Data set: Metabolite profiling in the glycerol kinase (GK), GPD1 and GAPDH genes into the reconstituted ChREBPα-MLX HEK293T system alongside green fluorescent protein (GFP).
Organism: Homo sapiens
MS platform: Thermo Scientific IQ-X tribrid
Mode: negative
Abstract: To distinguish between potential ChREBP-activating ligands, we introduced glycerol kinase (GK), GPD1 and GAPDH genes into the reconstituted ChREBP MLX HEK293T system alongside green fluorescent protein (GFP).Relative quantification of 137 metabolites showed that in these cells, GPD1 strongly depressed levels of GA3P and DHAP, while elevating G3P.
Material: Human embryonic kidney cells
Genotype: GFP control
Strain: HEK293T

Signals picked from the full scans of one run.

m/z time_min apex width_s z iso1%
285.019 8.58 6.3e4 12 - -
246.073 8.58 4.6e4 11 - -
347.040 8.58 4.3e4 8 - -
294.927 8.58 3.1e4 9 - -
412.869 8.58 2.4e4 7 - -
97.974 8.58 2.3e4 11 - -
133.005 8.58 2.1e4 10 - -
445.016 8.58 2.0e4 8 - -
398.955 8.58 1.8e4 7 - -
488.877 8.58 1.5e4 8 - -
239.077 8.60 1.3e5 10 1 11
621.975 8.60 6.7e4 9 1 10
359.119 8.60 5.1e4 7 - -
643.947 8.60 3.6e4 7 - -
140.977 8.60 3.0e4 12 - -
80.963 8.60 2.6e4 11 - -
134.943 8.60 2.6e4 11 - -
283.511 8.60 1.8e4 9 - -
719.952 8.60 1.6e4 6 - -
71.014 8.63 1.9e5 6 - -
87.009 8.63 1.6e5 9 - -
346.056 8.63 1.2e5 9 1 11
215.033 8.63 1.0e5 10 1 8
117.019 8.63 8.9e4 9 - -
853.050 8.63 8.1e4 6 1 24
141.019 8.63 4.7e4 10 - -
72.993 8.63 4.0e4 9 - -
159.030 8.63 3.8e4 10 - -
99.009 8.63 3.7e4 10 - -
125.024 8.63 3.4e4 10 - -
659.931 8.63 2.8e4 9 - -
106.505 8.63 2.4e4 9 - -
225.062 8.63 2.4e4 9 - -
290.967 8.63 2.3e4 7 - -
545.969 8.63 2.3e4 7 - -
106.507 8.63 1.9e4 9 - -
159.011 8.63 1.9e4 7 - -
177.040 8.63 1.7e4 10 - -
367.105 8.63 1.7e4 9 - -
760.087 8.63 1.6e4 7 - -
230.991 8.63 1.4e4 10 - -
629.962 8.63 1.3e4 9 - -
231.027 8.65 1.1e5 7 - -
207.044 8.65 9.7e4 9 - -
140.012 8.65 3.8e4 9 - -
329.004 8.65 3.6e4 7 - -
205.052 8.65 3.4e4 12 - -
561.954 8.65 3.3e4 7 - -
294.993 8.65 2.4e4 4 - -
447.991 8.65 1.4e4 7 - -
321.063 8.68 1.3e5 8 1 12
326.989 8.68 1.1e5 8 - -
238.977 8.68 7.0e4 9 - -
320.067 8.68 3.5e4 9 - -
237.980 8.68 1.8e4 12 - -
261.109 8.70 7.5e4 8 - -
371.019 8.70 3.9e4 6 - -
266.967 8.73 1.5e5 12 1 3
322.044 8.73 7.6e4 8 1 9
149.009 8.73 4.1e4 8 - -
243.098 8.73 2.2e4 8 - -
198.992 8.73 2.1e4 8 - -
185.057 8.73 1.6e4 12 - -
310.998 8.73 1.4e4 8 - -
182.997 8.73 1.4e4 6 - -
196.895 8.75 1.0e5 9 - -
216.981 8.75 9.0e4 8 - -
265.148 8.75 7.6e4 12 1 13
268.997 8.75 3.7e4 8 - -
302.979 8.75 3.4e4 14 1 11
200.986 8.75 3.3e4 9 - -
96.960 8.75 3.0e4 15 - -
134.925 8.75 2.9e4 26 - -
303.048 8.75 2.4e4 8 - -
755.074 8.75 1.5e4 8 - -
154.975 8.75 1.4e4 14 - -
356.999 8.78 1.8e5 8 1 7
338.988 8.78 9.5e4 9 - -
268.916 8.78 2.7e4 9 - -
416.060 8.78 2.6e4 6 - -
170.997 8.78 2.4e4 12 - -
122.976 8.78 1.8e4 6 - -
167.997 8.78 1.8e4 8 - -
158.082 8.81 1.8e5 11 1 7
202.072 8.81 1.7e5 11 1 8
383.113 8.81 1.7e5 8 1 13
228.051 8.81 1.4e5 11 1 10
429.020 8.81 1.3e5 6 - -
519.051 8.81 1.2e5 6 1 16
485.101 8.81 8.4e4 8 1 16
506.091 8.81 3.0e4 5 - -
358.947 8.81 2.3e4 6 - -
317.057 8.81 1.9e4 8 - -
339.123 8.81 1.7e4 8 - -
242.047 8.81 1.4e4 8 - -
191.020 8.83 1.4e5 42 - -
225.985 8.83 5.0e4 8 - -
148.044 8.83 3.1e4 14 - -
266.088 8.83 2.8e4 11 - -
275.088 8.83 2.5e4 8 - -
226.996 8.83 1.5e4 8 - -
140.072 8.83 1.4e4 17 - -
261.038 8.86 3.1e4 9 - -
174.041 8.88 5.6e4 14 - -
76.970 8.91 1.6e5 6 - -
145.062 8.91 1.0e5 11 1 5
454.571 8.91 1.0e5 8 2 29
80.965 8.91 6.9e4 20 - -
102.056 8.91 6.6e4 65 - -
147.030 8.91 5.3e4 14 - -
241.012 8.91 5.1e4 8 - -
356.993 8.91 4.6e4 6 - -
910.150 8.91 2.8e4 6 1 36
341.019 8.91 2.7e4 9 - -
286.015 8.91 2.6e4 9 - -
171.041 8.91 2.1e4 6 - -
94.983 8.91 1.7e4 14 - -
348.087 8.91 1.7e4 6 - -
254.698 8.91 1.7e4 8 - -
382.550 8.91 1.7e4 9 - -
579.060 8.91 1.5e4 8 - -
182.033 8.91 1.5e4 9 - -
94.983 8.91 1.4e4 9 - -
236.988 8.91 1.4e4 9 - -
153.030 8.91 1.4e4 6 - -
259.016 8.93 1.4e5 9 1 8
116.072 8.93 1.3e5 63 - -
481.084 8.93 1.1e5 8 1 15
243.042 8.93 8.4e4 9 1 9
449.152 8.93 7.7e4 8 1 17
86.025 8.93 6.5e4 6 - -
443.127 8.93 5.1e4 6 - -
179.020 8.93 5.1e4 8 - -
114.902 8.93 5.1e4 59 - -
188.056 8.93 5.0e4 8 - -
465.109 8.93 4.2e4 8 1 26
445.053 8.93 3.3e4 8 - -
499.047 8.93 2.3e4 6 - -
144.066 8.93 2.1e4 43 - -
260.125 8.93 1.7e4 8 - -
116.900 8.93 1.7e4 25 - -
358.125 8.93 1.6e4 11 - -
72.009 8.93 1.4e4 6 - -
611.144 8.93 1.4e4 11 - -
276.980 8.93 1.3e4 11 - -
308.099 8.96 1.4e5 8 1 12
535.037 8.96 5.1e4 9 1 19
391.058 8.96 4.0e4 9 - -
258.038 8.96 1.9e4 12 - -
489.993 8.99 9.9e4 9 1 11
74.025 8.99 8.7e4 9 1 10
270.038 8.99 8.6e4 9 1 7
478.096 8.99 3.6e4 6 - -
511.962 8.99 2.2e4 9 1 26
274.141 8.99 1.8e4 14 - -
241.059 9.01 2.0e5 9 1 6
246.968 9.01 1.2e5 8 - -
150.980 9.01 5.8e4 9 - -
228.957 9.01 3.6e4 8 - -
476.074 9.01 2.7e4 6 - -
324.945 9.01 2.4e4 8 - -
325.071 9.04 9.9e4 8 - -
268.916 9.04 5.7e4 6 - -
435.145 9.04 3.0e4 6 - -
266.967 9.04 2.3e4 6 - -
429.020 9.04 2.1e4 8 - -
459.031 9.04 2.0e4 8 - -
326.934 9.04 1.8e4 5 - -
168.997 9.04 1.7e4 9 - -
319.043 9.06 1.3e5 22 1 11
345.034 9.06 9.0e4 8 1 10
603.003 9.06 5.8e4 9 1 20
111.020 9.06 3.6e4 57 - -
587.029 9.06 2.7e4 9 - -
700.980 9.06 2.7e4 11 1 20
591.044 9.06 2.3e4 9 1 22
89.022 9.06 2.1e4 9 - -
141.261 9.06 1.7e4 9 - -
141.265 9.06 1.5e4 9 - -
265.148 9.09 8.1e4 25 1 13
200.986 9.09 3.8e4 13 - -
669.021 9.09 1.4e4 9 - -
205.035 9.12 6.4e4 9 1 8
502.951 9.12 5.8e4 8 1 20
250.972 9.12 4.0e4 8 2 20
196.895 9.12 3.9e4 22 - -
441.191 9.12 2.3e4 9 - -
272.475 9.12 1.5e4 8 - -
96.960 9.14 4.0e4 16 - -
150.971 9.14 3.0e4 8 - -
209.030 9.14 1.9e4 8 - -
401.015 9.14 1.9e4 9 - -
158.009 9.14 1.8e4 19 - -
125.036 9.14 1.6e4 34 - -
149.009 9.17 2.0e5 8 1 5
118.999 9.17 1.8e5 8 1 3
316.026 9.17 8.0e4 8 1 10
386.016 9.17 2.1e4 8 - -
134.895 9.17 2.1e4 20 - -
123.902 9.17 2.0e4 22 - -
439.096 9.17 1.3e4 8 - -
75.009 9.19 3.8e4 16 - -
114.020 9.19 2.2e4 54 - -
96.977 9.19 1.9e4 23 - -
254.913 9.19 1.5e4 11 - -
90.028 9.22 1.4e5 46 - -
76.970 9.22 1.4e5 20 - -
289.115 9.22 4.0e4 8 - -
82.030 9.22 3.7e4 39 - -
95.980 9.22 3.7e4 51 - -
111.009 9.22 3.3e4 17 1 12
330.059 9.22 2.3e4 11 - -
272.883 9.22 1.5e4 9 - -
98.025 9.25 1.3e5 54 - -
536.068 9.25 7.8e4 8 1 15
194.906 9.25 6.5e4 13 - -
479.091 9.25 2.4e4 8 - -
116.928 9.25 2.0e4 20 - -
103.999 9.25 2.0e4 17 - -
72.970 9.25 1.7e4 17 - -
154.965 9.27 5.7e4 19 - -
89.021 9.27 2.8e4 28 - -
424.076 9.27 2.4e4 8 - -
347.109 9.27 1.5e4 6 - -
441.997 9.30 3.5e4 6 - -
369.977 9.30 3.4e4 8 - -
116.900 9.30 1.7e4 23 - -
332.110 9.30 1.3e4 8 - -
545.007 9.32 1.5e5 6 1 15
532.029 9.32 9.3e4 8 - -
371.925 9.32 6.9e4 8 - -
250.973 9.32 6.8e4 8 - -
676.002 9.32 5.5e4 6 - -
663.024 9.32 3.9e4 6 - -
194.022 9.32 3.8e4 12 - -
425.080 9.32 3.7e4 8 - -
323.028 9.32 2.6e4 9 - -
440.950 9.32 2.4e4 8 - -
309.956 9.32 2.4e4 8 - -
135.496 9.32 1.7e4 9 - -
592.050 9.32 1.7e4 6 - -
349.977 9.32 1.6e4 9 - -
360.105 9.32 1.3e4 11 - -
219.562 9.35 4.9e4 8 - -
440.132 9.35 4.1e4 9 1 22
519.051 9.35 3.7e4 6 - -
375.152 9.35 2.7e4 6 - -
356.999 9.35 2.4e4 8 - -
152.002 9.35 2.4e4 8 - -
358.947 9.35 1.4e4 6 - -
131.046 9.38 1.1e5 8 - -
199.001 9.38 2.1e4 8 - -
325.071 9.40 1.2e5 6 1 9
275.088 9.40 7.9e4 8 - -
333.094 9.40 5.0e4 6 - -
465.476 9.40 3.6e4 8 - -
787.987 9.40 2.6e4 6 - -
766.017 9.40 2.3e4 6 - -
800.965 9.40 1.6e4 9 - -
308.978 9.43 1.2e5 8 - -
211.001 9.43 6.3e4 6 - -
209.030 9.43 3.1e4 8 - -
283.264 9.43 2.3e4 62 - -
770.024 9.43 2.1e4 8 - -
748.054 9.43 1.9e4 8 - -
118.992 9.43 1.7e4 65 - -
545.968 9.45 2.1e5 9 1 22
770.470 9.45 1.6e5 7 2 59
281.463 9.45 1.5e5 7 2 21
252.490 9.45 1.5e5 9 - -
285.977 9.45 1.5e5 8 2 29
543.939 9.45 1.3e5 10 1 14
535.948 9.45 1.2e5 7 2 39
271.464 9.45 1.1e5 7 - -
524.961 9.45 1.0e5 6 - -
293.486 9.45 9.1e4 9 2 27
792.440 9.45 9.1e4 7 2 76
138.971 9.45 8.8e4 10 - -
282.462 9.45 6.8e4 7 2 17
308.491 9.45 6.6e4 9 2 26
567.937 9.45 6.3e4 7 1 30
563.934 9.45 5.7e4 9 1 27
565.913 9.45 4.4e4 10 1 32
126.496 9.45 4.2e4 9 - -
538.944 9.45 4.0e4 7 2 58
278.871 9.45 3.4e4 9 - -
546.934 9.45 3.2e4 7 2 55
561.945 9.45 3.1e4 7 - -
789.445 9.45 3.0e4 7 2 68
565.959 9.45 3.0e4 9 2 36
126.499 9.45 3.0e4 10 - -
276.981 9.45 3.0e4 9 - -
158.925 9.45 2.9e4 9 - -
617.989 9.45 2.7e4 10 - -
525.463 9.45 2.7e4 6 - -
89.021 9.45 2.6e4 15 - -
292.967 9.45 2.6e4 6 - -
260.862 9.45 2.5e4 7 - -
274.460 9.45 2.3e4 6 - -
370.934 9.45 2.2e4 7 - -
131.989 9.45 2.1e4 9 - -
99.989 9.45 2.0e4 9 - -
574.959 9.45 1.9e4 7 - -
311.469 9.45 1.9e4 9 - -
283.465 9.45 1.8e4 6 - -
586.941 9.45 1.7e4 6 - -
583.914 9.45 1.7e4 7 - -
131.992 9.45 1.5e4 9 - -
638.005 9.45 1.5e4 8 - -
286.976 9.45 1.4e4 6 - -
91.022 9.45 1.3e4 39 - -
264.976 9.48 9.8e4 9 2 28
625.934 9.48 9.7e4 10 1 26
90.971 9.48 9.3e4 10 - -
74.994 9.48 8.2e4 10 - -
346.055 9.48 5.8e4 17 - -
609.087 9.48 3.6e4 9 1 19
312.464 9.48 3.3e4 9 2 31
576.946 9.48 3.0e4 9 2 66
88.004 9.48 2.8e4 39 - -
135.045 9.48 2.6e4 40 - -
131.035 9.48 2.5e4 63 - -
800.431 9.48 2.2e4 7 2 91
631.057 9.48 2.1e4 9 - -
476.990 9.48 2.1e4 7 - -
117.004 9.48 1.9e4 10 - -
73.029 9.48 1.9e4 12 - -
112.986 9.50 1.8e5 35 - -
146.046 9.50 1.6e5 7 - -
393.072 9.50 1.5e5 7 1 14
98.967 9.50 1.3e5 35 - -
549.939 9.50 7.6e4 6 - -
80.965 9.50 6.9e4 15 - -
100.986 9.50 6.9e4 6 - -
96.972 9.50 4.4e4 11 - -
116.035 9.50 4.3e4 65 - -
174.041 9.50 4.2e4 6 - -
126.031 9.50 4.1e4 66 - -
85.004 9.50 3.9e4 40 - -
91.030 9.50 3.8e4 39 - -
190.035 9.50 3.1e4 6 - -
84.009 9.50 3.0e4 12 - -
94.983 9.50 2.5e4 14 - -
71.014 9.50 2.1e4 10 - -
96.977 9.50 2.0e4 17 - -
91.040 9.50 1.9e4 35 - -
75.772 9.50 1.8e4 9 - -
87.045 9.50 1.8e4 18 - -
132.030 9.50 1.7e4 9 - -
103.040 9.50 1.5e4 40 - -
96.009 9.53 6.3e4 35 - -
349.054 9.53 5.1e4 9 - -
302.010 9.53 2.9e4 8 - -
415.520 9.53 2.8e4 7 - -
832.048 9.53 2.5e4 6 1 37
75.771 9.53 1.9e4 9 - -
116.900 9.53 1.5e4 28 - -
155.046 9.53 1.5e4 15 - -
164.051 9.53 1.3e4 6 - -
151.038 9.55 1.3e5 9 2 12
607.173 9.55 7.1e4 6 - -
569.238 9.55 5.9e4 8 1 21
226.942 9.55 5.3e4 8 - -
288.959 9.55 5.0e4 6 - -
210.972 9.55 3.5e4 6 - -
105.019 9.55 2.7e4 14 - -
473.081 9.55 1.9e4 6 - -
713.950 9.55 1.8e4 9 - -
166.975 9.55 1.7e4 9 - -
262.963 9.55 1.5e4 14 - -
289.995 9.58 5.7e4 9 - -
125.024 9.58 4.3e4 9 - -
218.013 9.58 2.9e4 8 - -
403.011 9.58 2.7e4 14 - -
194.906 9.58 2.5e4 6 - -
187.025 9.58 2.2e4 8 - -
341.039 9.58 1.6e4 6 - -
196.895 9.58 1.4e4 8 - -
222.941 9.58 1.3e4 6 - -
284.911 9.60 4.8e4 8 - -
309.506 9.60 4.0e4 8 - -
103.999 9.60 3.7e4 6 - -
338.066 9.60 2.8e4 8 - -
244.997 9.60 2.5e4 6 - -
332.021 9.60 1.7e4 9 - -
742.068 9.63 2.0e5 8 1 27
96.962 9.63 1.9e5 9 - -
174.937 9.63 1.1e5 12 - -
194.936 9.63 5.8e4 14 - -
134.895 9.63 3.7e4 14 - -
116.929 9.63 2.9e4 19 - -
852.108 9.63 2.7e4 6 - -
620.020 9.63 2.5e4 8 - -
382.550 9.63 2.2e4 8 - -
840.037 9.63 2.0e4 6 - -
403.555 9.63 1.6e4 9 - -
356.990 9.63 1.6e4 6 - -
196.931 9.65 8.5e4 9 - -
97.959 9.65 7.3e4 9 - -
643.116 9.65 5.9e4 9 1 25
